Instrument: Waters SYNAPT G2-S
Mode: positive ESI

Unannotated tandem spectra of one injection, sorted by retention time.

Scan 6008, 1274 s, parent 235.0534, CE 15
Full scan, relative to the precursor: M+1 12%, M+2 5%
219.0087 300
194.9740 354
182.9865 436
178.0888 259
178.0598 205
174.9808 259
166.9418 218
164.9667 463
156.9588 463
154.9752 218
154.0600 205
149.1293 218
138.9494 999
138.9440 440
134.0222 259
111.9707 191
109.0769 640
78.9841 300
77.9896 327

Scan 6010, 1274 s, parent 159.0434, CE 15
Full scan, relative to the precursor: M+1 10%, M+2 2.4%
159.0396 425
147.0336 450
131.0143 512
129.0336 549
123.0530 874
113.0034 187
111.0257 300
103.0200 362
98.9932 250
97.0097 275
88.0297 225
88.0234 237
87.0257 587
85.0100 206
76.0782 999
75.0267 209
71.0496 175
62.9916 487

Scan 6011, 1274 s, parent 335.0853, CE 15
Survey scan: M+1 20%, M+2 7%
261.0523 666
220.9880 81
220.0045 75
219.0065 497
202.9759 117
200.9981 336
194.9738 145
190.9783 209
180.9917 79
177.0001 165
164.9637 309
163.9838 88
162.9849 231
159.0420 126
156.9587 198
140.9635 166
139.9487 96
138.9489 999
122.9548 304
113.0039 92
104.9444 77
79.0537 106

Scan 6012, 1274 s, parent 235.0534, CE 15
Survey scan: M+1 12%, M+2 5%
235.0519 103
197.0413 178
194.9753 233
192.9973 226
179.0891 116
160.0427 390
148.9672 198
140.9681 144
140.9429 144
138.9495 999
124.9697 253
122.9570 105
122.9530 169
115.8979 308
109.0746 113
78.9848 123

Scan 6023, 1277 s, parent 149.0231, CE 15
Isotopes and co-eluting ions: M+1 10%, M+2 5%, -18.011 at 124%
88.0759 501
79.0013 390
77.0045 434
70.0651 999

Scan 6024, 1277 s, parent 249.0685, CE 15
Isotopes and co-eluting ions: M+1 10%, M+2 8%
235.1122 300
219.0758 320
167.1268 779
153.0589 939
149.0152 359
143.9759 380
127.0561 340
122.9549 999
122.0574 414
112.9763 519
97.0669 939

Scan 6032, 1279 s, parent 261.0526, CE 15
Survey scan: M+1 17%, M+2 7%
242.8149 622
235.8026 473
219.8755 342
192.9184 394
189.0040 345
182.1198 430
182.0228 359
174.9938 456
173.9362 412
152.9640 403
148.1787 377
138.9464 973
133.9059 342
122.8387 342
118.0705 377
92.9683 358
87.8684 342
81.0721 614
76.0476 999
75.8733 508
65.9048 359
64.9462 447

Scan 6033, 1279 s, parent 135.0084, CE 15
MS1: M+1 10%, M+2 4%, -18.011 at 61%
98.8818 187
80.6523 524
78.8708 200
57.8781 999

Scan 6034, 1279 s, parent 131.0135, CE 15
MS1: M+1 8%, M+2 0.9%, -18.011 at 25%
126.1031 404
113.0031 680
107.0176 510
102.0053 417
92.9998 379
78.9845 999
64.0178 638

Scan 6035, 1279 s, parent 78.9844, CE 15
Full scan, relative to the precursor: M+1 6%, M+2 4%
73.1082 659
67.3117 999
62.6663 906

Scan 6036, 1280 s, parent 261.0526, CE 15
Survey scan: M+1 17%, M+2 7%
247.1121 366
228.8493 250
219.0084 999
207.1763 316
207.0233 300
202.9912 533
188.9964 633
186.0488 266
182.1207 416
180.9949 233
179.1275 316
176.9935 331
174.9835 433
164.9651 366
163.9863 333
160.9711 833
156.9594 483
139.9454 400
138.9503 266
135.0097 849
122.9540 250
78.9848 381

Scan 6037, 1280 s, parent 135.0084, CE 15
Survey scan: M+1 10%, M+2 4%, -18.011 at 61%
128.1418 538
119.9946 431
119.8964 999
104.9978 871
92.9989 973
78.9577 692

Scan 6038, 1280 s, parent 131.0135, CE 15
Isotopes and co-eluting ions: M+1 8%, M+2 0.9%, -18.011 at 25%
113.0033 550
77.2493 367
58.9935 999

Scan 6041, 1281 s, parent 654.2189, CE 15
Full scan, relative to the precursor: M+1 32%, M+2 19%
620.9352 527
577.1848 445
530.9357 465
527.9436 527
522.1734 410
511.8314 575
456.0256 678
449.7004 999
442.2733 465
409.8755 500
381.3099 479
349.1505 417
343.2038 554
339.2055 513
338.1849 459
333.2363 424
313.6989 472
242.2582 472
177.0522 661
159.0428 601
101.9496 486
82.9781 486

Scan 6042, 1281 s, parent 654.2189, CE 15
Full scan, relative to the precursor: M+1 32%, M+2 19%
647.8757 139
589.9194 161
526.2968 390
492.5253 146
490.4135 300
455.0929 248
431.6533 131
431.2026 214
429.0637 143
415.3360 158
320.1862 161
295.3574 143
242.9536 214
235.0860 139
223.1054 124
214.9997 233
179.0578 154
177.0518 278
159.0447 999
135.0144 158
126.9882 161
78.9849 255

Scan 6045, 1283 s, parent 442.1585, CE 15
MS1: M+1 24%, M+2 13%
391.0355 191
344.3548 145
320.1782 137
301.3292 157
279.2572 126
246.9160 124
231.9148 168
227.8539 188
205.0626 173
189.1666 168
181.1609 271
171.9358 121
164.0736 147
159.0440 999
135.0073 222
112.9225 196
93.9210 119
70.0110 173
69.9659 137
62.9903 119
56.9683 134
52.0584 134

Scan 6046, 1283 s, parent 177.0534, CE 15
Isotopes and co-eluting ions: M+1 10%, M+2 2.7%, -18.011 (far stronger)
174.1815 209
159.0454 694
141.0383 435
135.0082 401
131.0151 441
131.0101 237
117.9990 344
117.0560 158
116.9994 469
115.0200 141
113.0358 141
113.0020 463
103.0208 124
101.0033 117
98.9754 181
97.0732 110
80.9784 157
79.0526 107
78.9844 587
77.0026 113
62.9903 670
56.8974 999

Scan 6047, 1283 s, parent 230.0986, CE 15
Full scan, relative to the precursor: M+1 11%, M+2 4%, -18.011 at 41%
214.1127 219
182.0327 354
175.1257 427
173.0613 239
170.0354 187
169.9940 208
169.0016 323
161.0657 175
159.0445 999
155.0430 250
148.0881 395
145.9848 156
138.9860 177
110.9735 156
106.0637 364
105.9427 166
103.0191 219
79.0566 250

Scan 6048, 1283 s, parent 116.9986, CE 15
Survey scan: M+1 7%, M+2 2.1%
82.6091 999

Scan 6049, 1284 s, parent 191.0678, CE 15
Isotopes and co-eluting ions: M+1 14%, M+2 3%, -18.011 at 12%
159.0444 417
145.0289 455
131.0146 658
119.0142 797
116.9993 329
92.9999 392
87.0938 999
79.0996 303
67.8827 405

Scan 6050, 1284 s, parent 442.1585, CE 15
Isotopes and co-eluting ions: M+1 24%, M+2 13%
408.0719 121
391.0299 248
320.0453 116
319.9709 88
303.2050 132
298.7631 83
275.8000 160
271.1300 304
233.9165 199
233.0041 188
206.1079 127
190.9763 127
188.1221 215
160.0492 88
160.0426 475
159.0427 999
135.0083 215
131.9056 77
116.9993 132
86.0590 110

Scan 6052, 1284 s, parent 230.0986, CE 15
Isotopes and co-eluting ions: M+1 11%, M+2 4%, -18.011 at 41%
205.1065 358
201.0419 302
191.0630 320
191.0313 283
161.0238 452
142.9865 415
140.1174 509
138.9876 316
135.0103 716
132.9919 999
127.0193 339
104.9954 528
86.9901 368
85.0764 509
78.9855 358
62.9094 320

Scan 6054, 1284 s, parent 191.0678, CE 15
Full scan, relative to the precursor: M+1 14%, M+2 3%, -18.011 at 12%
178.0732 152
167.9868 408
160.0516 73
160.0472 173
149.0232 127
147.0447 120
133.0306 227
133.0268 213
132.0512 112
121.0108 136
116.9995 312
112.0990 256
111.0099 280
103.0190 120
101.0055 999
97.0120 384
92.9977 132
78.9817 312
78.0049 128
75.0248 112

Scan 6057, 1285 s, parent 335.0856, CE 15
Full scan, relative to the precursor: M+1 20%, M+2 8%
262.0574 121
261.0521 375
221.0028 62
220.0097 66
219.0075 340
202.9761 102
200.9977 256
190.9763 77
179.9756 58
176.9982 64
176.9639 61
172.9660 58
164.9639 225
162.9838 223
159.0436 188
156.9577 248
148.9688 73
140.9633 78
139.9479 79
138.9488 999
122.9539 310
81.0704 71

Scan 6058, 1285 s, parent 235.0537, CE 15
235.0575 538
222.0581 209
219.0069 176
207.1002 351
203.0184 428
196.0451 428
176.9628 198
176.1336 176
175.9927 307
164.9625 176
158.8428 165
156.9586 999
152.1125 318
150.9666 318
146.9529 165
138.9494 964
138.9439 269
136.9662 165
133.0328 329
122.9535 296
116.9955 395
113.0045 220

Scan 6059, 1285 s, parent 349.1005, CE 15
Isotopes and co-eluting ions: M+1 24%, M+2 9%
331.2348 149
309.3211 143
261.0503 231
219.0076 827
200.9974 196
190.9740 130
189.0007 194
188.9955 141
182.9935 193
164.9638 279
162.9850 438
156.9757 120
156.9594 385
146.9533 302
140.9629 110
138.9479 999
123.1658 112
122.9567 387
122.9528 330
121.9737 173
97.0755 116
79.0541 262

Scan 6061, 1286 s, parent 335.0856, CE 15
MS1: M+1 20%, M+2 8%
263.0493 88
262.0551 102
261.0536 608
219.0076 359
202.9773 88
202.0003 92
200.9977 207
194.9728 145
190.9767 148
175.9886 79
174.9829 107
164.9638 150
162.9845 205
159.0441 208
156.9581 295
146.9528 76
140.9646 102
140.9465 79
139.9497 177
138.9489 999
122.9547 194
116.9974 128

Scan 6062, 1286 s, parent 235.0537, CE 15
220.0148 120
219.0077 144
194.9753 457
191.9799 84
159.1089 180
156.9577 175
152.1044 100
148.9719 150
140.9681 156
140.9474 253
140.0813 144
139.9476 180
138.9482 999
137.0020 102
114.9935 217
111.0256 180
106.9594 114
81.0617 90

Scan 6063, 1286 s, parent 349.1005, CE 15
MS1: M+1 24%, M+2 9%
262.0536 534
261.0526 495
235.0322 166
219.0102 207
219.0025 246
201.0011 185
192.9928 151
174.9844 213
172.9671 210
164.9632 589
162.9835 311
157.9571 182
156.9580 280
146.9921 225
140.9630 416
139.9475 256
138.9484 999
122.9547 490
113.0382 191
81.0695 145
79.0552 410
78.9845 358

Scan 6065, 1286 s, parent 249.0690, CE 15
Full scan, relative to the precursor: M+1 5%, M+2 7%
219.9305 453
214.9362 894
210.0281 547
197.0317 631
175.1692 662
166.9940 579
155.1766 610
138.9148 589
130.9197 715
127.0575 473
123.0428 452
121.0218 999
114.8930 494
105.1118 536
105.0702 452
101.8617 694
88.0700 452
87.1145 620
83.9034 936
75.9781 673
75.9589 484
57.9365 883

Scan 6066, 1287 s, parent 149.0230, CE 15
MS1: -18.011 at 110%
131.0151 730
121.0719 999
102.8878 615
99.8682 845
77.0045 684

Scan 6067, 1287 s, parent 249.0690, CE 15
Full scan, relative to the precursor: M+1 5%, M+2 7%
237.8612 372
223.0565 862
203.1033 390
198.7846 431
189.0948 529
165.9632 274
161.1017 547
154.9675 431
153.0023 372
145.0847 431
130.0682 999
129.9406 392
124.9730 979
123.9530 646
122.9548 666
118.9565 353
104.9475 705

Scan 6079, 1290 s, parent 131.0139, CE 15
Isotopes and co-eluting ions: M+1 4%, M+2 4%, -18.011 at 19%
113.0012 999
91.3686 789
74.0982 885

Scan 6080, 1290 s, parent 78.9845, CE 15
50.6134 999

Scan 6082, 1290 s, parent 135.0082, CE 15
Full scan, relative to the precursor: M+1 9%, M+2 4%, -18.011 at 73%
135.0072 541
78.9847 999
73.5135 479

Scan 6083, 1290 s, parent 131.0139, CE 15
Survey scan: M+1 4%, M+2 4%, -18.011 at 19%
121.6874 246
78.9833 328
54.6968 999

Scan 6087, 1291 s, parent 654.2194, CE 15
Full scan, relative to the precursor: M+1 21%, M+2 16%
581.5914 571
581.5375 653
483.9550 670
459.2891 562
442.1573 488
416.7394 827
403.9627 670
353.9258 513
333.6948 587
264.1407 571
233.0596 587
216.0700 598
183.7974 513
177.0501 999
176.1703 711
173.2189 628
159.0444 865
152.1200 603
82.0986 703
80.8850 761
65.9436 496
60.8987 661

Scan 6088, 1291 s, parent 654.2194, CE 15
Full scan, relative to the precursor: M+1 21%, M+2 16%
642.4658 295
637.4593 170
626.0934 230
622.1677 185
619.4024 170
612.5537 195
591.9037 150
577.8434 150
570.4487 200
512.0139 200
501.0448 150
498.8654 145
462.0283 145
437.2692 145
433.9753 180
286.1562 340
255.7330 180
249.8453 165
177.0533 185
159.0470 195
159.0414 595
129.0111 999

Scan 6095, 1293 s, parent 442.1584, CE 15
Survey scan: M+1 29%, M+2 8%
422.9524 267
413.7277 211
399.9660 227
398.9329 227
355.6942 213
318.6747 391
312.8568 222
310.9869 262
310.2721 222
286.9905 302
284.8748 227
282.8057 245
281.8928 253
219.0214 240
200.7798 231
196.1413 476
188.0571 258
159.0441 999
139.0829 249
124.1671 240
78.9847 276
52.0750 311

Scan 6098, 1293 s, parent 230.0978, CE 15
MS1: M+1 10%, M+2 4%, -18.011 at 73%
183.0158 407
174.0976 444
169.9940 259
159.0982 296
149.0199 370
144.9594 278
141.0329 351
135.0072 481
131.0123 999
121.0768 851
117.0264 999
116.9975 462
114.1001 290
113.1060 426
108.9947 647
105.8676 647
103.0213 500
82.1109 351
79.9852 481
77.0048 351

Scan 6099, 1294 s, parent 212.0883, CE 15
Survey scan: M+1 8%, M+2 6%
167.1258 524
159.0450 500
156.9606 400
156.9306 350
141.9634 375
140.9604 771
138.9499 425
137.0933 924
133.0147 924
132.9289 999
126.1008 949
123.0069 350
122.9972 400
122.9516 524
110.0663 500
104.9979 924
103.0771 425
85.0100 487
78.9838 549

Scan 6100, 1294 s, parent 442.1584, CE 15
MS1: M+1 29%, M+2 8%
425.3661 59
406.0093 70
392.0403 126
391.0392 144
339.4059 96
312.8568 89
263.0299 67
260.9862 133
200.9288 104
178.0576 59
160.0433 407
159.0436 999
155.0604 63
148.1020 85
137.0579 111
135.0107 78
132.0110 148
105.0016 137
103.0208 126
99.0053 63
93.0003 81
78.9847 77

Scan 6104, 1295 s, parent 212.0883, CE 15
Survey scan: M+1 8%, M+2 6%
196.1616 999
194.1223 690
169.0734 357
161.0418 404
141.1219 666
138.0973 500
126.1022 380
122.9519 856
103.0320 734
95.0336 999
78.9848 399

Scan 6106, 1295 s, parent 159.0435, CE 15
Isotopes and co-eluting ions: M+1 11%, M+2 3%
147.9381 377
141.8991 328
138.8536 245
135.8466 454
135.0237 286
132.9120 335
131.0417 510
130.9812 363
129.0293 245
117.0000 999
112.0263 245
111.0242 719
107.0163 236
96.8870 259
96.0126 300
94.9750 293
91.8647 259
86.9891 307
74.9661 228
72.1051 454
69.9584 259
62.8921 272

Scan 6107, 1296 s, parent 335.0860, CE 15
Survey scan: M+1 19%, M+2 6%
262.0515 105
261.0516 516
220.9865 75
219.0077 455
202.9786 79
200.9978 290
194.9702 151
190.9784 241
174.9836 85
164.9632 98
162.9838 217
159.0468 86
159.0426 232
156.9583 422
140.9653 90
139.9480 131
138.9487 999
122.9544 324
104.9449 101
81.0689 97
79.0541 84
78.9837 104

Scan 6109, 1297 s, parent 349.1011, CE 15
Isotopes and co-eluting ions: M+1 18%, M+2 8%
305.1441 151
262.0506 211
261.0593 218
261.0507 999
221.0095 164
219.0071 819
217.0285 148
200.9984 384
190.9822 303
190.9774 336
165.9618 157
164.9612 280
162.9844 522
156.9589 509
146.9562 198
140.9633 204
139.0188 179
138.9488 368
132.9959 126
122.9552 462
119.0173 138
106.9603 123

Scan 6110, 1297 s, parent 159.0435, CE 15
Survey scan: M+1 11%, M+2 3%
159.0411 195
131.0122 165
129.0310 186
118.0429 176
117.0038 227
116.9979 999
115.0195 517
111.0202 146
105.0365 195
103.0165 273
100.0217 156
97.0087 230
91.0166 137
89.0064 137
88.0246 182
78.9832 211
77.0056 469

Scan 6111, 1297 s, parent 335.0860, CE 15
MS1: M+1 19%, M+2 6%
262.0513 123
261.0527 335
220.9843 83
220.0066 90
219.0082 506
203.9787 73
202.9778 157
201.9989 116
200.9976 167
194.9737 150
190.9771 227
164.9634 348
162.9823 333
159.0439 290
156.9582 210
146.9527 84
140.9658 231
139.9472 132
138.9491 999
136.9708 81
122.9550 237
104.9464 89

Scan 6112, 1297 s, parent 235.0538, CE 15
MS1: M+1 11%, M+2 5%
235.0530 140
199.0589 112
182.9538 75
172.0763 97
168.9597 126
165.0030 121
164.9638 93
162.9838 75
159.0444 84
158.9562 121
156.9587 79
152.1169 70
138.9494 999
120.9348 77
113.0015 75
112.0278 135
103.0186 70

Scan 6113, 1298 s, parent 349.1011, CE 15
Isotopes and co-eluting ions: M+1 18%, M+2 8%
322.1732 162
262.0533 127
261.0527 318
219.1146 101
219.0430 118
219.0079 559
208.9846 149
201.9981 197
200.9954 277
190.9762 237
189.0011 156
182.9893 101
178.9760 228
164.9632 283
162.9854 590
146.9866 134
139.9471 156
138.9483 999
136.9691 156
122.9531 230
107.0298 109
78.9843 193

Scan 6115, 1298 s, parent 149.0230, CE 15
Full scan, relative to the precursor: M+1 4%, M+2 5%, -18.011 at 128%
139.1024 242
135.8532 250
128.8608 235
127.9483 551
125.9625 521
123.9756 220
123.1068 323
120.8503 375
117.0248 242
115.9072 272
104.9867 228
102.9712 250
96.9565 309
95.9110 272
83.0196 257
78.0166 433
74.1083 309
74.0260 360
73.9780 999
70.9706 382
62.9210 301
60.0165 330

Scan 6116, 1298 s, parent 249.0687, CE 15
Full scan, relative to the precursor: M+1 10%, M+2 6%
244.2786 263
238.2530 737
231.0563 369
156.9474 263
150.9825 999
145.0834 246
140.9628 333
136.9698 281
133.0614 491
104.9463 597
97.0756 544
82.0551 369
82.0280 667
81.0472 331

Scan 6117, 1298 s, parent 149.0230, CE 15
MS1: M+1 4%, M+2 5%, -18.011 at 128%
132.9930 730
132.0985 999
125.0748 807
119.0137 845
77.0065 845

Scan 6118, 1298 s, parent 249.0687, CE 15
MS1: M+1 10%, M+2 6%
249.0712 312
198.0089 180
190.0964 999
183.1054 370
176.9642 460
176.0945 157
166.8330 427
165.1369 236
132.9896 180
122.9556 236
82.0531 314

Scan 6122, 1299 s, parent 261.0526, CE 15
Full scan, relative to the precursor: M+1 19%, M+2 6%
255.2231 330
235.7351 419
219.0090 427
217.7900 370
198.8351 524
192.8318 532
177.0009 354
174.9826 532
164.9262 419
163.0369 346
162.9842 314
143.0761 379
142.9707 588
140.9345 362
131.0520 999
129.0380 588
129.0162 379
93.1040 556
92.9740 524
86.8669 483
58.9423 330
55.9681 379

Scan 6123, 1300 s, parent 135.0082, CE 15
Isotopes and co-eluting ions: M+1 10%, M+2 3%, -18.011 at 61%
131.7130 999
115.2160 482
111.7729 357
97.0633 268
87.6354 375
68.5346 534
61.0352 349
59.5494 393

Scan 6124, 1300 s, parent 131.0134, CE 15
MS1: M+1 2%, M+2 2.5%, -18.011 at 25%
131.0143 413
78.9840 674
77.9485 348
57.4244 999

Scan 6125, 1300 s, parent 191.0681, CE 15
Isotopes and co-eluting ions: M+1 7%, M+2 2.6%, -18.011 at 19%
159.0421 288
150.0626 227
149.0235 788
136.0845 227
135.0113 697
133.0286 303
131.0126 606
125.0250 227
119.0144 258
116.9981 999
104.8631 303
103.0234 409
101.0022 242
87.0267 333
86.9900 227
58.9968 343

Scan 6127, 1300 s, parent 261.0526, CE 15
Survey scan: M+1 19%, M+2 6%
224.0856 206
220.0082 284
219.0085 178
202.1574 173
201.0754 156
200.9984 178
190.9808 189
182.9884 167
164.9598 216
162.9859 412
162.9656 217
162.0285 212
156.9543 301
149.0652 162
146.9520 160
143.0779 178
138.9469 999
131.0247 162
122.9545 375
122.9502 277
101.0039 134
69.0465 256

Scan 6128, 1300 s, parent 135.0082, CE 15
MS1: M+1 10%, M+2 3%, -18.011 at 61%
113.2880 999

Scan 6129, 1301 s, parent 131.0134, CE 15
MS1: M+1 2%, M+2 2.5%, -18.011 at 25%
117.0560 657
114.0080 473
78.9855 999

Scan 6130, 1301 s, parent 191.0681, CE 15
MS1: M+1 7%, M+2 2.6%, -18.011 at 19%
191.0679 185
162.0992 207
160.0492 321
143.1172 481
142.0316 196
133.0271 185
119.0146 139
119.0108 280
117.9991 395
117.0031 185
113.0010 469
103.0208 999
101.0041 395
94.0007 259
92.9998 245
77.0064 222
64.9959 197

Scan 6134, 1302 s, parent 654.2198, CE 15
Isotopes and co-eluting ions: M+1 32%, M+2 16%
649.4680 200
636.5822 170
587.9838 365
576.8138 208
566.3492 170
523.8162 168
503.2429 162
494.7027 176
459.3921 165
410.8954 287
381.8117 222
363.9110 179
345.2906 170
335.1549 214
317.1032 165
288.0597 162
266.3299 162
265.3044 322
200.1279 181
177.0540 454
159.0435 999
91.8615 192
